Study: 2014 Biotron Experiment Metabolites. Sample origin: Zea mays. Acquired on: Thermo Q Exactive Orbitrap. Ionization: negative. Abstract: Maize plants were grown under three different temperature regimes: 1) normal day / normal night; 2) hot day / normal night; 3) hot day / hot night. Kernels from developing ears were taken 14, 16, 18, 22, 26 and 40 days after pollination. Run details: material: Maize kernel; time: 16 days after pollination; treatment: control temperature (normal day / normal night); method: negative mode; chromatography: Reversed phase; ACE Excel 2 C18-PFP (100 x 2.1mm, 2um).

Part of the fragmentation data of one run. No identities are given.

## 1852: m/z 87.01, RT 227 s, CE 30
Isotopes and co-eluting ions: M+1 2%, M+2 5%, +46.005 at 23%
mz,intensity
59.0130,6
61.9419,3
67.9732,2
87.0084,100

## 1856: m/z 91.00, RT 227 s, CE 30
mz,intensity
85.0501,100

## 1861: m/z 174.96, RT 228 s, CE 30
mz,intensity
118.9663,10
146.9613,100
147.9648,2
174.9561,9

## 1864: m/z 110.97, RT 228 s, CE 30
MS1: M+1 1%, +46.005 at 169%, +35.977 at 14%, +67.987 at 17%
mz,intensity
56.9604,31
60.0712,25
66.9938,36
67.0186,30
68.0133,100
83.0129,37
97.8778,26

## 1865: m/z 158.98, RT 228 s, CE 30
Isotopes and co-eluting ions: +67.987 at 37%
mz,intensity
72.9924,3
83.0135,4
88.9877,4
89.9913,3
90.9917,3
97.0291,3
102.9885,29
130.9833,100
131.9848,10
158.9780,3

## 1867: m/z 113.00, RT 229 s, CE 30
mz,intensity
68.9951,100
84.9900,5
112.9989,4

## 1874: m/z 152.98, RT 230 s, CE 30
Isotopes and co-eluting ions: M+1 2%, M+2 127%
mz,intensity
64.9983,16
98.9842,4
108.9683,6
108.9887,100
133.0979,1
152.9778,20

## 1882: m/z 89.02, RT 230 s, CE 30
mz,intensity
60.9925,100

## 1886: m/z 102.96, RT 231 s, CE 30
mz,intensity
59.0130,100
59.0877,18
74.9614,27

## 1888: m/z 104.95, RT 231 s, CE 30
mz,intensity
55.2843,92
58.7419,93
70.2351,90
71.2202,89
72.8182,91
81.5075,100
96.7099,93

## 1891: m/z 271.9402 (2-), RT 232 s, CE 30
mz,intensity
62.5971,9
78.9586,100
89.2204,9
111.0197,62
140.3740,10
176.9074,15
184.9504,10
204.9028,36
217.4003,10
464.9229,9

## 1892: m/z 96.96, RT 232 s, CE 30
mz,intensity
78.9585,100
79.9569,1
96.9599,35

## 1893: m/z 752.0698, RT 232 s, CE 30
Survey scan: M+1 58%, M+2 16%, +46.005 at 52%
mz,intensity
78.9588,13
134.0474,100
149.1014,14
262.9076,13
312.9491,13
334.9319,13
448.0034,55
469.9889,19
511.9968,26
667.9501,14

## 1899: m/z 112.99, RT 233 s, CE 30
mz,intensity
68.9951,100
84.9902,5

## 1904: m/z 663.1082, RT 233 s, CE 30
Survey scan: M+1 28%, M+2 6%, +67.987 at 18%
mz,intensity
78.9584,40
96.9695,9
134.0472,47
158.9253,64
272.9574,29
328.0451,58
346.0552,10
408.0127,29
426.0208,100
427.0220,12

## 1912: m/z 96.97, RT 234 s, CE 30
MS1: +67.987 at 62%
mz,intensity
78.9585,100
79.9568,1
96.9694,20

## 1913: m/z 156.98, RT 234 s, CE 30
mz,intensity
60.9924,10
84.9902,38
88.9877,100
89.0239,5

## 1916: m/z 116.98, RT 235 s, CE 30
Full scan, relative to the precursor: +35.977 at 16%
mz,intensity
59.0130,4
60.9921,18
62.9928,3
72.0081,3
73.0289,100
74.0241,3
75.0082,4
99.0081,6
99.9254,5
116.9834,22

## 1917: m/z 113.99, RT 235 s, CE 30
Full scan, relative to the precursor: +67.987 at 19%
mz,intensity
68.9950,100
69.9986,2
84.9903,4

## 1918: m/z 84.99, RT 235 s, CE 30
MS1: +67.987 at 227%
mz,intensity
67.2177,82
77.8265,83
84.9916,100

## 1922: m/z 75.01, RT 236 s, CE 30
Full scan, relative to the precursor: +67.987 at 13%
mz,intensity
52.9536,1
55.0103,1
72.9924,5
75.0081,100

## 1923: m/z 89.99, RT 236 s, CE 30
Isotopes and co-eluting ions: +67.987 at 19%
mz,intensity
60.9925,100
61.9958,3
89.9909,5

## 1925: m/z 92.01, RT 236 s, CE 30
mz,intensity
62.9123,16
65.0137,100
84.8670,16

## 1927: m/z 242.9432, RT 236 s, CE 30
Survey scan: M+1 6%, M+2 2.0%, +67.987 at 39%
mz,intensity
116.9470,1
118.9659,2
146.9613,85
152.9045,1
170.9212,5
174.9561,100
175.9600,2

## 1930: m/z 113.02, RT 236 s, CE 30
mz,intensity
68.9951,100
84.9901,5

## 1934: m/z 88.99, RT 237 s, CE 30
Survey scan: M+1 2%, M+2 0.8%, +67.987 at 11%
mz,intensity
60.9924,100
88.9877,62

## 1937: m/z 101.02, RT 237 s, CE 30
mz,intensity
51.9752,14
55.0327,15
57.0337,29
61.9878,20
72.9926,100
73.0288,19
97.9550,16

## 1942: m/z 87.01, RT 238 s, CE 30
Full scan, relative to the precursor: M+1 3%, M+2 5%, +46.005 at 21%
mz,intensity
51.6919,2
55.9015,3
60.5047,3
63.4103,2
68.7760,2
73.8167,3
87.0082,100

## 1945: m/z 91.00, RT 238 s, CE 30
mz,intensity
61.9956,100
64.5864,75
72.9926,100

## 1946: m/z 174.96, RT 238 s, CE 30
mz,intensity
118.9663,10
146.9612,100
147.9648,2
174.9560,10

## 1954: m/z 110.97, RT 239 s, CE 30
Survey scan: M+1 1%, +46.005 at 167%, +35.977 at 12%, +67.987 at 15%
mz,intensity
66.9937,61
67.0183,48
83.0136,100

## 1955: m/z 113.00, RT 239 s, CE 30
mz,intensity
68.9951,100
84.9901,5
85.0292,1
112.9989,5

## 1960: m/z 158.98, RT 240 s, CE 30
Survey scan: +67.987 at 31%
mz,intensity
78.9582,3
83.0132,4
84.9904,3
88.9880,5
90.9918,3
102.9886,29
130.9833,100
131.9845,12

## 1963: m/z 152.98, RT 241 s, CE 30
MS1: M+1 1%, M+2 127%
mz,intensity
63.9565,1
64.9983,17
98.9839,6
108.9886,100
109.9924,1
112.9564,1
152.9778,22

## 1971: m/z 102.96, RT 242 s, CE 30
mz,intensity
59.0130,100
74.9614,48
75.0020,21

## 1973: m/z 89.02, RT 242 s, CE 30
mz,intensity
60.9924,100
89.0239,6

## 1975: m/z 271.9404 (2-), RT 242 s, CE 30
mz,intensity
76.8180,10
78.9585,100
111.0197,76
149.5987,10
158.9512,12
170.9686,11
176.9076,12
204.9027,63
352.8971,10
529.6356,11

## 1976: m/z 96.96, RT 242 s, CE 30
mz,intensity
78.9585,100
79.9568,1
96.9598,32

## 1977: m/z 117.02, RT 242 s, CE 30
mz,intensity
59.0130,4
60.9923,14
72.0082,3
73.0288,100
75.0079,4
99.0085,8
99.9255,7
117.0193,25

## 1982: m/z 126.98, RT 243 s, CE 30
mz,intensity
82.9889,100
98.9842,6
114.9517,14
126.9795,14

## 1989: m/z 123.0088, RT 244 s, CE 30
mz,intensity
54.9981,9
72.8963,11
94.9804,17
95.0134,100
123.0088,98

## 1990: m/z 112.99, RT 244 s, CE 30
mz,intensity
68.9951,100
84.9902,6

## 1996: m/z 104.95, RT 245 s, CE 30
mz,intensity
50.9387,100
61.9041,100
87.0258,98

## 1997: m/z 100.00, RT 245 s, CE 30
mz,intensity
55.0180,3
57.0335,2
58.8986,3
71.0130,6
72.9925,39
78.9585,5
100.0038,100

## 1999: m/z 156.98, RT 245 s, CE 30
mz,intensity
60.9924,10
84.9902,35
88.9877,100
89.0241,5
89.9910,2

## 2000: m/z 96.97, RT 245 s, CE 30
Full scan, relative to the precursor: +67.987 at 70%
mz,intensity
78.9585,100
79.9568,1
96.9694,19

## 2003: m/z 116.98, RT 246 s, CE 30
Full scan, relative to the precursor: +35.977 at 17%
mz,intensity
59.0131,37
60.9925,16
71.0130,4
73.0288,100
74.0241,4
75.0081,5
83.9118,4
99.0081,14
99.9255,15
116.9828,33

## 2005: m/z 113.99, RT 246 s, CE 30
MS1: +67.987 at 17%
mz,intensity
68.9950,100
69.9986,2
84.9905,4

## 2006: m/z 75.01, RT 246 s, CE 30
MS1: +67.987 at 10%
mz,intensity
72.9924,4
75.0082,100

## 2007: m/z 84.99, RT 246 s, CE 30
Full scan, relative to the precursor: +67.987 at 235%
mz,intensity
61.4553,92
68.6348,100

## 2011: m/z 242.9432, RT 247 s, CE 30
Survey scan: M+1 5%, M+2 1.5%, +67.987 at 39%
mz,intensity
116.9475,1
118.9660,2
146.9613,86
152.9044,2
170.9218,5
174.9561,100
175.9602,2

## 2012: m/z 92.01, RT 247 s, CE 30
mz,intensity
62.9967,39
65.0136,100
72.9925,26

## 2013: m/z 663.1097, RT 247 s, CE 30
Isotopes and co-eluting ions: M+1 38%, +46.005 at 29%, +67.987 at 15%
mz,intensity
78.9585,46
134.0476,50
158.9256,60
272.9575,20
323.0339,9
328.0459,73
408.0126,45
426.0229,100
560.4828,9
611.5921,9

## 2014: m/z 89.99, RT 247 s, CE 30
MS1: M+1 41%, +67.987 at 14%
mz,intensity
60.9924,100
61.9957,3
89.9909,4

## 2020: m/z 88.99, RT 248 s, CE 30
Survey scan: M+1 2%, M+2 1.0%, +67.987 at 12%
mz,intensity
60.9924,100
88.9877,65

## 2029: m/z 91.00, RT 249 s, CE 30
mz,intensity
60.9921,100

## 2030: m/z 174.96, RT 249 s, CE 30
mz,intensity
118.9664,12
146.9613,100
147.9651,2
174.9561,9

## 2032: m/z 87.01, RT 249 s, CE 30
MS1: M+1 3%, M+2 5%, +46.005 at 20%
mz,intensity
55.9325,2
59.0130,5
87.0083,100

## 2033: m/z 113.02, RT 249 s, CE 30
mz,intensity
68.9951,100
84.9901,5
85.0289,1

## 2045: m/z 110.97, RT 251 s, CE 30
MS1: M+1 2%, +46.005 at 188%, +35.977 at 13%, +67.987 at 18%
mz,intensity
66.9939,76
76.0904,51
83.0130,100
110.9703,69

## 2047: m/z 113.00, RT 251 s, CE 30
mz,intensity
68.9951,100
84.9902,5
112.9994,4

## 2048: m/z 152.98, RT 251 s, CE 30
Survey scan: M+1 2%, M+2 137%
mz,intensity
64.9981,17
96.9883,1
98.9838,3
108.9683,5
108.9887,100
112.9557,1
137.8483,1
152.9778,20

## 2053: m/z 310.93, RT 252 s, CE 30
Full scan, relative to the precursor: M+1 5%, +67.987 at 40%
mz,intensity
146.9612,23
172.9402,1
174.9560,100

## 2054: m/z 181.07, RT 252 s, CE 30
mz,intensity
59.0131,6
68.9948,6
86.9859,9
92.9195,11
92.9933,13
101.0241,7
112.9855,100
136.9100,8
136.9836,74
181.0720,17

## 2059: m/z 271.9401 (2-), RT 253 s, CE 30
mz,intensity
75.7474,11
78.9585,100
111.0198,91
126.1631,10
167.4179,11
180.9222,19
203.9053,11
204.9017,51
219.4692,10
377.4803,10

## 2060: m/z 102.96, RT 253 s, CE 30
mz,intensity
59.0131,100
74.9611,21
92.1031,14
102.9572,14

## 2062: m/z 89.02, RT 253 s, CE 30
mz,intensity
60.9925,100
89.0239,5

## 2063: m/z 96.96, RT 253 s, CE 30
mz,intensity
78.9585,100
96.9599,33

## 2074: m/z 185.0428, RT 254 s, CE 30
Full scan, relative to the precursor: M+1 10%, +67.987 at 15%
mz,intensity
59.0130,11
72.9924,4
87.9136,3
116.9284,4
116.9778,4
117.0189,3
117.0557,100
118.0589,4
126.9798,3
156.8949,3

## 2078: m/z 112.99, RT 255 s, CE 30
mz,intensity
68.9951,100
84.9899,4

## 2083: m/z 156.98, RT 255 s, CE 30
mz,intensity
60.9924,10
84.9902,36
88.9877,100
89.0240,6
89.9911,2

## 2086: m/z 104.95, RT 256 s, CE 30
mz,intensity
55.0729,100
62.0801,89
76.9345,97

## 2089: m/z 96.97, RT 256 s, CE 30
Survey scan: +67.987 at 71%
mz,intensity
78.9585,100
79.9566,1
96.9694,19

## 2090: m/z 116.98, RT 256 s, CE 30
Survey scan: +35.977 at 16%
mz,intensity
59.0131,100
60.9923,6
71.0133,3
71.0496,3
72.0082,3
73.0289,74
74.0239,4
99.0081,4
99.9255,5
116.9829,19

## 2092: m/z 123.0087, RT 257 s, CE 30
mz,intensity
95.0133,84
120.0107,9
123.0088,100

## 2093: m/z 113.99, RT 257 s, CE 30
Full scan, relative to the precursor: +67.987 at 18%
mz,intensity
68.9950,100
69.9984,2
84.9902,5

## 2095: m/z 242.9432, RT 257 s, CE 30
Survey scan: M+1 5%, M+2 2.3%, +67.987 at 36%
mz,intensity
118.9660,2
146.9613,77
152.9045,1
170.9218,5
174.9561,100

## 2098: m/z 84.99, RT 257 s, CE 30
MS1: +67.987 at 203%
mz,intensity
84.9899,59
85.0039,100

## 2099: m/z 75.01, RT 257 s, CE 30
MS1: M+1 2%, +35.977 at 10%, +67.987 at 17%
mz,intensity
50.2760,1
56.6585,1
70.5304,1
72.9924,4
75.0082,100

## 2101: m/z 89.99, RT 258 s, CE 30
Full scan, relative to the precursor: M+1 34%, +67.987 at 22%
mz,intensity
60.9925,100
61.9956,3
89.9911,4

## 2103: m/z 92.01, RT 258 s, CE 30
mz,intensity
52.7571,18
54.3427,18
64.9110,22
65.0136,100
82.7001,24
83.5837,19

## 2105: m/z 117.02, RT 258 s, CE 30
mz,intensity
52.9653,3
59.0131,100
60.9923,21
63.0351,4
71.0496,4
73.0289,94
99.0081,4
99.9254,7
117.0194,28

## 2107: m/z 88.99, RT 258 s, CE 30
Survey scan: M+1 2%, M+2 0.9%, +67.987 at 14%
mz,intensity
60.9924,100
88.9877,65

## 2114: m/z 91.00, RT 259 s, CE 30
mz,intensity
50.1503,100
58.2896,96
73.6983,88
88.3124,98

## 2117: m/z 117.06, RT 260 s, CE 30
mz,intensity
59.0131,97
60.9922,16
71.0132,5
72.0084,4
73.0289,100
74.0241,6
99.9254,17
108.8906,3

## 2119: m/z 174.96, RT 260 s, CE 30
mz,intensity
118.9660,10
146.9613,100
147.9647,2
174.9561,9

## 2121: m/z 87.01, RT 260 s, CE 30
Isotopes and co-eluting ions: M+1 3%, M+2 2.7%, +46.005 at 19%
mz,intensity
56.4183,3
87.0085,100

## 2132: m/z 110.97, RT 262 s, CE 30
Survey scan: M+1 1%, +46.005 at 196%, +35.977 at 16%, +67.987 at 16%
mz,intensity
66.9935,74
67.0183,100
68.0132,84
83.0132,95

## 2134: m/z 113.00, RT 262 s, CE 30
mz,intensity
68.9951,100
84.9902,6
112.9993,5

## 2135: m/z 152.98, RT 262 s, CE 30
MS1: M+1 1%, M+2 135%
mz,intensity
59.0627,1
64.9982,15
96.0839,1
98.9842,5
108.9683,6
108.9887,100
109.9916,1
152.9779,21

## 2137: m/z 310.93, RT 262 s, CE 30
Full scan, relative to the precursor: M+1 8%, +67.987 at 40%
mz,intensity
146.9611,22
174.9559,100

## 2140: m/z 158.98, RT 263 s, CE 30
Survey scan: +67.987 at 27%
mz,intensity
78.9584,3
90.9922,2
97.0293,3
102.9884,32
129.0193,4
130.9834,100
131.9848,5
158.9781,4

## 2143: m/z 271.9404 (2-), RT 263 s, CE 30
mz,intensity
58.3428,10
78.9584,100
111.0197,55
204.9032,20
224.9121,9
256.8740,12
301.6999,9
334.3725,9
352.8969,13
368.8314,10

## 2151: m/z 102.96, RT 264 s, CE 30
mz,intensity
59.0130,100
72.1056,23
74.9613,54

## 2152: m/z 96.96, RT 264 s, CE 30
mz,intensity
78.9585,100
96.9598,32

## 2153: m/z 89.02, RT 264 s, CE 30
mz,intensity
60.9924,100
89.0240,4

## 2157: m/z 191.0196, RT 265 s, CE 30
mz,intensity
58.9581,6
87.9248,3
102.9484,100
103.9497,2
111.0086,5
146.9385,25

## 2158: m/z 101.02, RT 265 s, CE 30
mz,intensity
57.0335,15
65.9978,16
72.9924,100
73.0290,24
75.9699,12
101.0240,46

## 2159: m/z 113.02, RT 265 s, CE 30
mz,intensity
68.9951,100
84.9902,4
85.0289,1

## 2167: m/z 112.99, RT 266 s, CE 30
mz,intensity
68.9951,100
84.9899,5
